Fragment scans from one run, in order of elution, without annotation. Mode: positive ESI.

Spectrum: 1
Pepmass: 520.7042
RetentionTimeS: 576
mz: [184.029, 502.297, 503.290, 504.327]
height: [228, 999, 293, 47]

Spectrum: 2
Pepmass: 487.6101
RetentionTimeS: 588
mz: [145.048, 160.079, 161.064, 175.113, 188.062, 189.052, 206.078, 207.048, 221.056, 267.280, 268.249, 335.122, 409.313, 437.307, 438.289, 439.286, 455.288, 456.307, 457.306, 468.309, 469.224, 471.290]
height: [22, 69, 115, 20, 82, 90, 928, 131, 48, 537, 87, 38, 40, 504, 206, 29, 999, 381, 55, 25, 136, 39]

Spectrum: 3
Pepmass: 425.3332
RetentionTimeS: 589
mz: [157.055, 184.177, 187.183, 198.087, 211.031, 212.063, 215.983, 229.041, 238.170, 243.105, 244.095, 253.115, 265.122, 267.148, 283.185, 284.142, 285.145, 307.228, 323.181, 326.233, 337.238, 363.249, 379.277, 393.267, 394.330, 406.300, 407.308, 408.281]
height: [41, 35, 38, 52, 77, 40, 64, 70, 39, 56, 56, 35, 74, 40, 36, 40, 33, 44, 33, 42, 50, 37, 43, 37, 75, 92, 999, 310]

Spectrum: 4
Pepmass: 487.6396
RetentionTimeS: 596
mz: [144.092, 162.103, 206.078, 207.046, 221.049, 267.269, 279.135, 289.133, 307.137, 308.126, 325.153, 352.172, 353.118, 437.296, 438.314, 439.225, 444.318, 450.207, 451.173, 452.154, 454.189, 455.293, 456.266, 457.222, 468.207, 469.333, 470.178, 471.328]
height: [78, 81, 505, 71, 69, 208, 83, 107, 94, 73, 222, 99, 186, 282, 83, 70, 67, 79, 84, 75, 102, 999, 261, 72, 329, 277, 166, 281]

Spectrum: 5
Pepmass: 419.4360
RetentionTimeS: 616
mz: [197.092, 198.088, 199.085, 211.083, 212.101, 213.076, 225.120, 226.116, 237.091, 238.132, 239.107, 251.109, 252.164, 253.115, 265.161, 267.146, 268.156, 279.115, 281.151, 293.132, 305.209, 307.129, 319.168, 321.158, 333.199, 347.199, 361.187, 375.217]
height: [206, 806, 105, 999, 908, 131, 886, 235, 139, 225, 240, 198, 115, 168, 104, 387, 130, 101, 143, 158, 117, 135, 143, 157, 163, 372, 253, 175]

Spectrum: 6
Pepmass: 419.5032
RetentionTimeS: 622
mz: [197.052, 198.051, 199.044, 210.023, 211.047, 212.085, 225.098, 226.058, 238.120, 239.129, 251.091, 252.059, 253.153, 265.080, 267.117, 268.118, 279.132, 281.169, 293.133, 307.152, 319.127, 321.207, 333.209, 347.192, 361.170, 375.227, 376.158, 400.359]
height: [231, 676, 114, 124, 999, 910, 836, 194, 175, 121, 217, 123, 195, 120, 294, 148, 142, 109, 225, 154, 131, 218, 155, 391, 472, 213, 115, 117]

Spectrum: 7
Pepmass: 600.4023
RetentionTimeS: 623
mz: [228.014, 229.141, 284.076, 285.223, 344.141, 348.051, 350.232, 364.138, 366.161, 398.133, 399.110, 440.155, 457.133, 458.157, 505.284, 522.235, 523.296, 524.307, 540.270, 541.241, 542.236, 543.277, 564.246, 581.234, 582.278, 583.245, 583.425, 584.204]
height: [127, 111, 72, 66, 63, 80, 74, 105, 88, 123, 171, 130, 130, 263, 92, 119, 388, 176, 161, 999, 342, 69, 129, 116, 854, 366, 71, 129]

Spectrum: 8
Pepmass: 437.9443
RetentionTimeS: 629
mz: [211.083, 213.053, 214.051, 215.102, 227.051, 228.064, 229.024, 241.031, 254.149, 255.108, 267.059, 269.110, 281.174, 283.117, 284.113, 297.183, 323.151, 325.205, 337.171, 339.185, 351.152, 365.273, 379.265, 393.228, 419.265, 420.253, 421.289, 422.253]
height: [93, 146, 728, 104, 999, 474, 121, 310, 133, 107, 116, 122, 99, 431, 138, 97, 235, 119, 283, 113, 205, 129, 192, 180, 257, 195, 705, 210]

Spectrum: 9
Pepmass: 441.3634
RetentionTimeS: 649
mz: [145.123, 147.101, 148.087, 149.087, 163.087, 164.086, 172.085, 173.040, 174.038, 187.054, 190.086, 191.047, 198.050, 211.004, 212.036, 216.038, 229.081, 422.292, 423.329, 424.321, 439.276]
height: [41, 28, 76, 22, 999, 97, 72, 306, 56, 66, 21, 103, 23, 79, 21, 21, 24, 298, 422, 106, 30]

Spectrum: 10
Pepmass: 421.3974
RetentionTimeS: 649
mz: [198.083, 199.099, 210.071, 211.070, 212.084, 213.101, 225.101, 226.068, 237.140, 238.052, 239.091, 251.137, 253.130, 254.155, 265.085, 267.126, 279.108, 281.154, 293.099, 307.139, 321.175, 322.179, 335.124, 349.238, 350.201, 363.238, 364.213, 377.232]
height: [537, 98, 65, 999, 425, 60, 370, 66, 64, 180, 122, 135, 165, 74, 86, 328, 65, 93, 160, 345, 225, 65, 161, 200, 118, 147, 62, 126]

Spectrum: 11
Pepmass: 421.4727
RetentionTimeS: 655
mz: [198.070, 199.090, 211.064, 212.039, 213.126, 225.095, 237.095, 238.100, 239.105, 251.161, 252.142, 253.128, 265.066, 267.122, 279.140, 281.134, 293.142, 307.179, 309.182, 321.176, 322.178, 323.168, 335.211, 349.152, 363.232, 364.225, 377.206, 391.297]
height: [733, 109, 999, 441, 88, 329, 71, 124, 77, 151, 54, 191, 102, 334, 105, 122, 138, 241, 63, 364, 119, 68, 135, 93, 213, 54, 171, 88]

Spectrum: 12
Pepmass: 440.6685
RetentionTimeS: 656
mz: [145.085, 148.056, 163.104, 164.122, 172.065, 173.085, 174.112, 187.097, 190.103, 191.027, 211.041, 216.091, 225.065, 227.134, 251.193, 268.136, 269.147, 271.173, 315.115, 403.087, 404.249, 405.176, 407.288, 410.131, 421.267, 422.248, 423.284, 424.285]
height: [96, 78, 999, 117, 89, 348, 41, 92, 64, 69, 88, 41, 45, 45, 63, 50, 84, 65, 70, 54, 78, 80, 45, 46, 294, 553, 698, 246]

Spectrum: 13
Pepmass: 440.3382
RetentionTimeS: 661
mz: [145.116, 147.105, 148.023, 163.108, 164.081, 172.028, 173.056, 174.049, 187.039, 190.089, 191.060, 211.136, 212.089, 214.092, 239.123, 251.145, 377.220, 392.168, 394.236, 396.179, 403.211, 404.194, 405.180, 420.209, 421.296, 422.296, 423.322, 424.326]
height: [65, 51, 65, 999, 141, 48, 320, 46, 102, 33, 86, 64, 42, 49, 33, 32, 30, 29, 75, 29, 35, 33, 32, 69, 153, 382, 254, 74]

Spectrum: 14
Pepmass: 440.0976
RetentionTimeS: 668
mz: [163.074, 172.076, 173.112, 196.100, 198.094, 199.124, 214.052, 215.059, 216.085, 225.112, 226.120, 227.085, 228.101, 239.151, 241.104, 267.202, 269.122, 283.106, 375.131, 377.188, 394.188, 402.121, 404.206, 420.187, 421.279, 422.225, 423.263, 424.281]
height: [196, 124, 53, 57, 45, 49, 94, 46, 55, 95, 66, 156, 87, 94, 122, 62, 122, 51, 65, 46, 46, 62, 119, 425, 553, 999, 386, 55]

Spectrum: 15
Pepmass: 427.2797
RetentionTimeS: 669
mz: [227.168, 228.051, 239.108, 265.040, 267.156, 281.122, 285.160, 293.168, 297.209, 301.125, 303.184, 311.283, 339.211, 363.278, 365.210, 366.225, 367.256, 369.091, 380.296, 381.257, 389.220, 390.210, 391.268, 407.271, 408.124, 408.302, 409.288, 410.305]
height: [123, 77, 85, 120, 93, 168, 221, 100, 75, 74, 116, 195, 100, 89, 999, 286, 74, 85, 83, 205, 97, 106, 106, 693, 174, 135, 626, 225]

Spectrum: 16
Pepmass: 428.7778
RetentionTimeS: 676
mz: [163.103, 173.080, 176.092, 200.125, 201.039, 211.099, 212.144, 213.179, 214.171, 255.150, 267.121, 293.111, 301.172, 311.304, 312.308, 324.201, 345.078, 365.091, 381.323, 382.260, 386.134, 391.224, 392.222, 393.287, 409.266, 410.253, 411.262, 412.320]
height: [263, 126, 66, 80, 99, 74, 64, 65, 74, 113, 94, 81, 82, 429, 129, 86, 100, 84, 106, 70, 68, 237, 101, 66, 999, 546, 383, 73]

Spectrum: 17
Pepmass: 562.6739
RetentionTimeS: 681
mz: [170.210, 217.064, 250.252, 276.233, 277.187, 294.190, 295.232, 311.192, 312.212, 313.243, 344.397, 386.391, 387.290, 402.380, 404.375, 405.467, 406.466, 420.329, 422.409, 423.329, 435.414, 526.468, 527.252, 527.487, 528.438, 544.460, 545.509, 546.381]
height: [65, 39, 42, 106, 147, 798, 270, 67, 560, 137, 38, 294, 64, 62, 360, 190, 52, 76, 351, 130, 42, 119, 44, 70, 39, 999, 286, 88]

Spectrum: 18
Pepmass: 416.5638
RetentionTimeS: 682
mz: [115.057, 145.074, 147.073, 148.033, 163.068, 164.114, 172.033, 173.081, 174.123, 191.035, 191.961, 199.014, 212.960, 353.162, 381.210, 382.274, 398.295, 399.187]
height: [46, 58, 50, 26, 999, 116, 30, 357, 81, 50, 79, 24, 26, 22, 239, 54, 241, 40]

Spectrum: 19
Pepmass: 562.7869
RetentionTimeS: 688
mz: [170.115, 172.135, 182.072, 259.195, 266.242, 276.148, 277.249, 294.239, 295.152, 296.198, 312.239, 313.213, 314.271, 386.346, 387.439, 403.443, 404.367, 405.446, 420.330, 422.353, 448.431, 491.211, 526.397, 527.476, 544.481, 545.400, 545.639, 546.511]
height: [72, 58, 73, 111, 58, 144, 92, 905, 217, 59, 819, 341, 72, 564, 253, 80, 477, 118, 113, 480, 87, 70, 111, 75, 999, 403, 62, 104]

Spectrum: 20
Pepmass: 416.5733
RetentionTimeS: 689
mz: [133.093, 145.087, 147.169, 148.058, 163.081, 164.112, 169.148, 172.106, 173.052, 174.086, 190.012, 190.967, 191.917, 213.147, 220.929, 239.126, 252.225, 274.298, 276.305, 291.116, 369.095, 381.239, 382.270, 397.278, 398.229, 399.266, 399.910, 406.665]
height: [81, 165, 132, 220, 999, 96, 55, 88, 411, 70, 104, 67, 180, 52, 83, 70, 55, 66, 98, 96, 67, 375, 67, 205, 532, 202, 90, 100]

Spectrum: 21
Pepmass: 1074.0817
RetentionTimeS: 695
mz: [419.267, 431.200, 432.168, 437.306, 479.288, 557.298, 605.323, 617.284, 618.251, 619.273, 647.257, 665.382, 666.355, 785.397, 833.580, 845.417, 846.459, 847.459, 869.481, 953.581, 954.534, 969.553, 970.604, 971.571, 1013.555, 1014.517, 1015.537, 1055.554]
height: [42, 367, 61, 74, 51, 35, 112, 754, 159, 36, 47, 431, 118, 75, 50, 657, 308, 92, 83, 41, 33, 170, 50, 28, 999, 559, 189, 38]

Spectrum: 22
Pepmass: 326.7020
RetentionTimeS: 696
mz: [186.235, 187.232, 309.151]
height: [999, 95, 33]

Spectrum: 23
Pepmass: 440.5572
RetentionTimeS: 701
mz: [154.059, 163.088, 172.028, 173.041, 185.171, 187.164, 196.026, 198.042, 208.062, 213.154, 216.072, 225.128, 226.085, 227.161, 234.062, 239.124, 241.167, 251.172, 252.074, 254.110, 269.149, 386.163, 404.180, 405.137, 421.215, 422.239, 423.223, 424.208]
height: [66, 58, 173, 34, 38, 31, 53, 53, 49, 24, 33, 115, 80, 175, 38, 45, 37, 157, 80, 23, 114, 29, 209, 67, 31, 999, 256, 43]

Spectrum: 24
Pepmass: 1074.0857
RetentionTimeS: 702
mz: [419.264, 431.196, 432.145, 437.257, 473.270, 605.308, 606.385, 617.267, 618.266, 619.265, 647.307, 659.305, 665.344, 666.355, 785.501, 845.421, 846.398, 847.489, 869.504, 953.508, 969.556, 970.568, 1011.633, 1012.594, 1013.552, 1014.524, 1015.531, 1071.659]
height: [47, 271, 59, 38, 34, 96, 53, 658, 162, 42, 52, 43, 314, 120, 82, 507, 298, 56, 83, 30, 150, 56, 39, 36, 999, 468, 146, 178]

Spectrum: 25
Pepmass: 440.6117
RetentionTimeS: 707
mz: [154.081, 163.111, 172.089, 173.060, 187.172, 196.070, 198.058, 208.073, 214.022, 216.000, 225.160, 226.094, 227.201, 228.181, 234.036, 239.149, 241.094, 243.188, 251.161, 252.144, 254.094, 269.169, 404.182, 405.197, 422.217, 423.182, 424.242]
height: [72, 57, 137, 22, 36, 41, 33, 46, 35, 22, 134, 66, 255, 41, 29, 30, 23, 20, 127, 78, 34, 92, 201, 70, 999, 243, 65]

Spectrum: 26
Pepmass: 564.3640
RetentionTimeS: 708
mz: [170.156, 172.191, 188.119, 276.212, 277.138, 294.221, 295.257, 296.263, 310.228, 312.191, 313.242, 314.294, 388.374, 389.347, 390.411, 404.405, 406.328, 422.454, 424.379, 425.385, 476.503, 528.441, 529.523, 545.429, 546.454, 547.337, 547.502, 548.449]
height: [46, 81, 58, 169, 79, 815, 162, 147, 56, 652, 157, 161, 497, 148, 57, 146, 566, 87, 387, 58, 48, 197, 60, 57, 999, 346, 55, 140]

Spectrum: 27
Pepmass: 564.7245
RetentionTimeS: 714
mz: [163.065, 172.088, 173.103, 252.262, 259.238, 276.190, 277.214, 294.210, 295.240, 296.199, 312.226, 313.239, 314.162, 388.410, 389.398, 404.414, 406.332, 407.457, 422.267, 423.339, 424.462, 425.429, 528.472, 529.458, 530.516, 546.472, 547.440, 548.329]
height: [42, 65, 52, 41, 42, 121, 94, 678, 93, 110, 619, 183, 85, 247, 77, 73, 422, 86, 49, 85, 306, 67, 88, 66, 55, 999, 280, 67]

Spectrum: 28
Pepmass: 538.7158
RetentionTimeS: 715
mz: [266.263, 294.194, 294.328, 295.232, 296.264, 312.283, 313.236, 314.313, 362.424, 363.360, 380.444, 396.293, 398.371, 475.237, 476.393, 477.448, 478.412, 490.987, 493.106, 494.118, 496.094, 497.076, 498.088, 499.110, 519.374, 520.425, 521.423, 522.434]
height: [52, 280, 41, 106, 70, 253, 56, 56, 152, 41, 152, 49, 52, 61, 386, 190, 64, 52, 580, 155, 999, 360, 410, 96, 57, 301, 177, 145]

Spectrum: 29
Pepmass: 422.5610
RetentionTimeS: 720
mz: [161.051, 189.059, 190.045, 204.018, 214.088, 215.053, 226.062, 227.050, 228.056, 229.099, 242.057, 252.115, 268.078, 269.100, 280.089, 281.096, 283.120, 284.151, 294.133, 296.086, 310.161, 311.150, 324.178, 338.128, 340.151, 352.132, 354.203, 404.270]
height: [99, 149, 106, 407, 151, 119, 145, 112, 202, 358, 559, 96, 166, 186, 132, 140, 999, 419, 193, 123, 514, 100, 150, 168, 114, 266, 143, 241]

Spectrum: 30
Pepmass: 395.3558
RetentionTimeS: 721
mz: [185.124, 199.157, 225.116, 237.143, 241.174, 251.185, 252.127, 253.225, 267.180, 269.159, 270.206, 271.170, 283.186, 293.233, 294.225, 297.225, 307.218, 308.233, 311.207, 312.221, 325.219, 335.255, 337.267, 355.164, 375.261, 376.200, 377.291, 378.276]
height: [41, 45, 43, 59, 145, 240, 69, 51, 77, 317, 75, 115, 70, 234, 121, 68, 182, 66, 999, 164, 182, 92, 42, 59, 129, 73, 705, 247]

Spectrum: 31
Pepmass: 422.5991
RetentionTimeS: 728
mz: [161.077, 184.953, 195.034, 203.997, 214.133, 215.068, 227.103, 228.031, 229.067, 242.065, 251.121, 268.085, 269.114, 280.143, 281.067, 283.100, 284.158, 297.210, 309.057, 310.083, 312.353, 326.115, 338.239, 352.125, 386.230, 403.235, 404.138, 405.201]
height: [99, 64, 62, 177, 77, 62, 77, 199, 188, 219, 75, 118, 93, 75, 60, 999, 235, 95, 66, 131, 82, 61, 115, 75, 61, 66, 333, 163]

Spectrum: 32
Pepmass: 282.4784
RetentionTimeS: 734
mz: [100.086, 111.080, 122.156, 125.133, 127.064, 128.097, 135.162, 137.159, 142.064, 149.155, 153.094, 163.177, 165.188, 167.167, 170.149, 177.168, 181.201, 184.113, 191.207, 198.165, 212.170, 219.223, 226.244, 247.245, 248.162, 264.147, 265.211, 266.270]
height: [28, 72, 23, 32, 23, 32, 111, 56, 55, 152, 37, 79, 49, 35, 41, 65, 40, 22, 77, 46, 61, 30, 22, 999, 149, 25, 976, 32]

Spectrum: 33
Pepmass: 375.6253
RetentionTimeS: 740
mz: [109.073, 157.081, 183.102, 185.115, 195.111, 197.106, 207.059, 209.101, 211.190, 221.123, 223.142, 224.203, 225.189, 226.159, 234.121, 235.109, 249.134, 250.137, 251.135, 253.202, 263.138, 277.177, 278.173, 291.165, 292.200, 293.250, 295.200, 305.193]
height: [55, 144, 84, 62, 35, 113, 76, 107, 163, 95, 156, 47, 325, 60, 48, 105, 999, 551, 517, 36, 84, 58, 37, 105, 66, 34, 96, 91]

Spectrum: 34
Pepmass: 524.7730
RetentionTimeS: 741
mz: [239.210, 240.078, 299.178, 313.268, 314.215, 315.279, 327.199, 331.180, 358.225, 359.214, 359.696, 360.206, 360.712, 361.179, 384.230, 387.131, 392.303, 407.119, 463.245, 466.741, 479.261, 480.133, 481.221, 505.394, 506.366, 508.267, 509.274, 516.803]
height: [33, 56, 25, 652, 113, 51, 46, 66, 38, 999, 355, 487, 171, 89, 27, 51, 25, 35, 25, 26, 93, 55, 54, 51, 35, 36, 34, 36]

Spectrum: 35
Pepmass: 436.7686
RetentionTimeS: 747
mz: [161.105, 189.080, 190.099, 204.082, 214.065, 215.072, 227.072, 228.079, 229.068, 241.085, 242.074, 243.109, 254.094, 268.103, 269.076, 280.118, 283.092, 284.121, 297.109, 324.134, 326.153, 338.176, 340.153, 352.172, 354.214, 368.199, 418.265, 419.212]
height: [211, 126, 93, 424, 187, 165, 202, 398, 434, 109, 612, 162, 101, 163, 208, 166, 999, 207, 121, 123, 110, 226, 93, 156, 110, 143, 110, 100]

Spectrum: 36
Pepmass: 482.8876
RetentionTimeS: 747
mz: [155.991, 204.178, 255.237, 270.318, 277.084, 289.246, 313.362, 342.113, 355.175, 356.213, 357.204, 358.219, 359.291, 373.177, 406.964, 436.299, 442.099, 451.298, 452.279, 464.315, 465.230, 466.277, 467.199]
height: [25, 27, 54, 40, 22, 48, 29, 33, 140, 27, 999, 321, 28, 21, 26, 65, 27, 26, 22, 29, 44, 95, 24]

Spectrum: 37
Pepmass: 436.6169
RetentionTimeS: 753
mz: [161.048, 189.037, 190.027, 204.034, 214.042, 215.051, 227.015, 228.020, 229.059, 240.103, 240.974, 242.002, 243.053, 268.087, 269.104, 270.133, 271.102, 280.100, 283.097, 284.088, 285.036, 296.084, 297.083, 312.201, 338.129, 340.158, 352.137, 418.243]
height: [177, 132, 96, 558, 172, 167, 115, 422, 411, 130, 110, 407, 119, 169, 195, 94, 96, 151, 999, 300, 96, 153, 133, 90, 234, 92, 170, 164]

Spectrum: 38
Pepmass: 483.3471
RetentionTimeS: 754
mz: [187.112, 200.242, 228.169, 230.025, 232.136, 234.203, 255.147, 256.245, 283.320, 284.237, 298.032, 303.316, 311.350, 312.268, 356.147, 357.231, 358.186, 370.191, 421.090, 423.220, 438.147, 440.284, 452.264, 464.294, 464.966, 465.323, 466.350, 467.298]
height: [88, 564, 356, 93, 76, 144, 341, 420, 455, 77, 147, 65, 999, 300, 101, 527, 137, 121, 63, 102, 66, 100, 111, 228, 152, 296, 490, 70]

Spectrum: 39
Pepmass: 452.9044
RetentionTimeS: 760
mz: [172.190, 184.178, 206.040, 310.353, 312.357]
height: [36, 53, 20, 122, 999]

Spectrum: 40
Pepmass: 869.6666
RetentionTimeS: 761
mz: [413.247, 419.222, 437.186, 440.261, 479.201, 581.347, 605.275, 623.415, 641.329, 642.320, 654.194, 654.761, 665.369, 666.281, 753.332, 754.401, 807.415, 809.505, 810.461, 832.463, 849.267, 849.551, 850.482, 851.368, 851.520, 852.596, 866.614, 867.591]
height: [37, 33, 33, 35, 51, 39, 46, 29, 156, 33, 37, 30, 134, 30, 37, 30, 39, 268, 123, 42, 44, 46, 75, 64, 30, 52, 122, 999]

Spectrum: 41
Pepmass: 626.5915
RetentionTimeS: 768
mz: [229.203, 359.299, 373.356, 375.286, 376.277, 377.240, 421.152, 453.505, 454.466, 455.422, 456.468, 485.219, 485.714, 497.434, 498.524, 499.547, 544.154, 545.246, 546.188, 606.543, 607.568, 608.360, 608.653, 609.370, 610.127, 610.417]
height: [30, 23, 20, 468, 142, 43, 20, 21, 999, 341, 69, 22, 34, 79, 101, 26, 23, 51, 74, 42, 149, 96, 51, 46, 31, 37]

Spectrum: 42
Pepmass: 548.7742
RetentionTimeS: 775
mz: [214.137, 228.120, 271.240, 296.222, 298.239, 299.217, 300.294, 301.246, 312.253, 338.351, 352.170, 380.254, 382.298, 394.350, 396.344, 408.313, 434.344, 436.404, 437.332, 450.457, 464.538, 495.446, 520.390, 530.316, 530.510, 531.346, 531.578, 532.313]
height: [39, 30, 31, 47, 999, 119, 165, 63, 41, 66, 29, 31, 28, 42, 36, 48, 35, 48, 50, 38, 29, 43, 31, 71, 31, 46, 28, 46]

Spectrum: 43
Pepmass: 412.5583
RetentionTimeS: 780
mz: [191.063, 215.054, 216.065, 228.043, 229.085, 239.100, 240.067, 242.073, 254.139, 256.042, 257.088, 270.116, 271.075, 284.097, 285.108, 298.145, 312.146, 326.198, 327.138, 340.175, 341.139, 354.211, 355.207, 368.194, 380.221, 381.215, 397.238, 398.214]
height: [249, 921, 147, 999, 270, 75, 165, 194, 103, 56, 129, 290, 167, 341, 88, 128, 88, 159, 63, 179, 65, 299, 65, 149, 245, 81, 479, 108]

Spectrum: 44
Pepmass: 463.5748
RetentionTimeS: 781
mz: [199.897, 209.080, 229.140, 254.959, 266.268, 271.303, 292.357, 313.178, 339.084, 355.227, 356.212, 357.190, 373.816, 377.303, 419.154, 420.224, 422.382, 426.271, 427.213, 429.310, 432.217, 433.118, 442.741, 444.384, 445.259, 446.386, 447.163, 448.335]
height: [23, 23, 26, 31, 25, 24, 32, 29, 27, 842, 163, 999, 23, 26, 31, 53, 36, 41, 30, 42, 33, 24, 27, 80, 68, 95, 32, 35]

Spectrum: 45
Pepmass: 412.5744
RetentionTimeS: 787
mz: [161.067, 191.028, 202.009, 215.042, 215.979, 228.014, 229.032, 240.122, 242.048, 254.051, 257.063, 270.097, 271.089, 284.064, 285.107, 298.101, 312.142, 326.259, 340.142, 354.169, 368.248, 380.254, 381.338, 393.282, 395.215, 396.240, 397.248, 398.276]
height: [87, 210, 81, 999, 133, 973, 311, 220, 214, 125, 136, 282, 242, 411, 101, 88, 90, 132, 160, 251, 158, 310, 89, 99, 193, 112, 528, 93]

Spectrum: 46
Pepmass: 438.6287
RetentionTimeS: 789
mz: [161.106, 176.107, 187.089, 189.091, 191.072, 204.053, 214.067, 215.079, 216.090, 227.042, 228.066, 229.075, 241.049, 242.066, 248.248, 267.077, 268.058, 270.081, 280.151, 281.127, 283.116, 284.100, 340.209, 354.188, 356.204, 370.245, 420.277, 421.284]
height: [385, 180, 212, 358, 169, 725, 404, 664, 239, 254, 991, 585, 196, 999, 206, 195, 267, 167, 470, 165, 642, 292, 218, 255, 318, 590, 539, 394]

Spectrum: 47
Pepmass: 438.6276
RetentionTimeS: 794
mz: [161.012, 186.045, 187.010, 189.040, 204.031, 215.057, 227.030, 228.032, 229.047, 230.080, 240.081, 242.031, 243.098, 266.096, 279.076, 280.139, 281.135, 283.065, 284.149, 297.104, 326.215, 352.173, 354.211, 356.242, 370.221, 420.255, 421.275, 423.223]
height: [396, 242, 208, 415, 726, 786, 316, 999, 813, 266, 190, 986, 203, 208, 192, 569, 258, 916, 339, 318, 226, 223, 226, 213, 517, 819, 484, 266]

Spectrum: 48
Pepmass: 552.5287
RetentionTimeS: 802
mz: [282.259, 283.322, 294.290, 295.282, 296.283, 300.301, 301.280, 302.296, 303.252, 326.242, 327.221, 532.442, 533.526]
height: [38, 25, 999, 332, 47, 148, 66, 158, 51, 249, 79, 89, 54]

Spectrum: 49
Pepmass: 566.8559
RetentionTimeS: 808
mz: [242.949, 290.209, 315.270, 316.254, 317.330, 318.236, 340.308, 341.328, 342.313, 359.228, 359.681, 385.699, 386.267, 386.816, 387.219, 387.749, 388.214, 388.728, 389.234, 389.787, 417.211, 433.210, 491.235, 507.243, 508.207, 509.170, 510.227]
height: [31, 21, 107, 273, 179, 29, 743, 895, 272, 46, 23, 43, 63, 33, 999, 621, 440, 260, 85, 23, 73, 43, 21, 72, 23, 59, 48]

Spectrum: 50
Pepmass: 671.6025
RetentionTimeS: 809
mz: [319.178, 375.140, 437.276, 439.404, 446.272, 450.285, 451.341, 452.377, 461.297, 464.355, 465.291, 476.314, 477.488, 519.360, 520.212, 557.450, 559.292, 560.444, 572.328, 599.396, 600.458, 613.428, 640.439, 653.521, 654.523, 655.474, 656.401, 669.522]
height: [68, 48, 64, 80, 49, 104, 50, 46, 68, 47, 66, 67, 68, 150, 46, 63, 75, 60, 47, 123, 52, 58, 86, 999, 734, 309, 82, 642]

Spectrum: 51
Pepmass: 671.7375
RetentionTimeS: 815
mz: [203.186, 243.035, 317.207, 375.296, 418.270, 419.335, 420.326, 421.319, 437.304, 438.312, 439.365, 440.325, 449.208, 450.299, 461.332, 463.355, 476.372, 477.416, 478.470, 479.415, 519.385, 600.417, 651.606, 652.476, 653.524, 654.549, 655.509, 669.533]
height: [77, 77, 147, 72, 73, 142, 72, 183, 190, 89, 365, 162, 83, 74, 93, 99, 81, 94, 157, 114, 102, 70, 130, 164, 939, 620, 419, 999]

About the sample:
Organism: Fungi
Instrument: amaZon X
Preparation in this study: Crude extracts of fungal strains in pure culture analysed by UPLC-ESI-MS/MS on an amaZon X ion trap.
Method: UPLC-ESI-MS/MS, amaZon X
Material: crude extract of pure fungal culture
Setting: root endosphere isolate
Title: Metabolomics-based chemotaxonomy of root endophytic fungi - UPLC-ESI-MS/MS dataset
